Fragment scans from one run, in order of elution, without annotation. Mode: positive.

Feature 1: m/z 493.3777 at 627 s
(91.053,11)
(147.119,17)
(253.043,15)
(309.104,25)
(365.165,31)
(366.170,13)
(405.325,100)
(406.327,35)
(433.320,91)
(434.324,23)
(451.331,59)
(452.330,13)
(453.341,13)
(493.371,19)

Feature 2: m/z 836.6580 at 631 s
(104.106,9)
(143.105,9)
(158.965,8)
(175.130,10)
(184.071,25)
(185.076,12)
(233.172,9)
(585.409,9)
(656.597,9)
(778.599,11)
(780.519,11)
(782.594,8)
(834.620,10)
(836.658,100)

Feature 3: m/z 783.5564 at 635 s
(101.091,13)
(146.978,38)
(184.072,100)
(185.075,23)
(575.508,19)
(577.514,11)
(598.492,22)
(600.522,11)
(617.510,18)
(666.467,11)
(721.482,12)
(723.503,19)
(725.558,12)
(780.544,26)

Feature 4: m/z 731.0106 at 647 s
(116.074,10)
(117.089,19)
(157.121,22)
(161.140,10)
(177.120,11)
(184.071,100)
(185.077,20)
(195.123,10)
(233.209,13)
(589.514,15)
(591.479,11)
(591.531,32)
(592.530,23)
(617.504,21)

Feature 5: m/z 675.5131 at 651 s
(82.943,13)
(87.039,14)
(187.107,14)
(227.079,13)
(263.128,12)
(292.300,12)
(309.166,13)
(503.296,13)
(541.366,13)
(615.502,16)
(616.512,20)
(672.481,14)
(673.499,48)
(675.518,100)

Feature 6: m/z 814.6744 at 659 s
(184.070,66)
(253.266,13)
(261.173,14)
(264.268,100)
(265.271,17)
(282.278,17)
(370.370,12)
(605.605,13)
(616.599,43)
(617.608,22)
(618.620,19)
(634.612,38)
(635.610,33)
(796.669,16)

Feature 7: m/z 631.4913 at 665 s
(94.069,10)
(149.044,9)
(159.076,9)
(236.840,9)
(245.222,9)
(291.185,9)
(398.146,8)
(430.989,10)
(484.281,8)
(529.381,8)
(575.391,9)
(589.558,9)
(629.475,41)
(631.492,100)

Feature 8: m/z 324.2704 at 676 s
(99.010,11)
(100.014,6)
(104.001,5)
(112.018,9)
(114.009,6)
(123.093,6)
(149.081,5)
(154.063,6)
(174.089,6)
(183.118,5)
(201.105,6)
(210.158,5)
(225.137,6)
(324.270,100)

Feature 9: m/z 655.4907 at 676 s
(137.071,11)
(199.943,13)
(263.087,11)
(265.278,12)
(266.282,13)
(285.157,11)
(289.105,11)
(311.301,11)
(319.230,11)
(338.252,12)
(339.283,17)
(341.282,12)
(635.557,11)
(655.492,100)

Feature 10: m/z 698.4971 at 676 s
(119.083,100)
(129.056,18)
(133.087,16)
(141.162,15)
(162.053,18)
(194.153,16)
(217.155,19)
(239.238,15)
(311.301,19)
(313.157,16)
(363.180,15)
(538.383,14)
(630.485,15)
(661.474,15)

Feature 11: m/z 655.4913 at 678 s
(97.099,15)
(117.092,13)
(125.135,18)
(252.267,13)
(254.044,14)
(265.268,15)
(317.209,18)
(327.200,15)
(340.306,15)
(376.251,12)
(525.268,16)
(543.358,15)
(653.501,20)
(655.491,100)

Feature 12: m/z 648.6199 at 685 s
(101.100,10)
(242.198,12)
(252.281,11)
(264.267,100)
(265.269,36)
(271.998,11)
(277.218,24)
(282.276,10)
(287.247,12)
(349.285,13)
(442.306,10)
(628.598,14)
(645.515,11)
(646.624,18)

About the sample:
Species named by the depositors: Homo sapiens
MS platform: maXis
Preparation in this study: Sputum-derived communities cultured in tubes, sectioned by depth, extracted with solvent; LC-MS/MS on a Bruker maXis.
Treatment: untreated
Material: sputum culture section
Study: 3D WinCF Tubes
Tags: cystic fibrosis
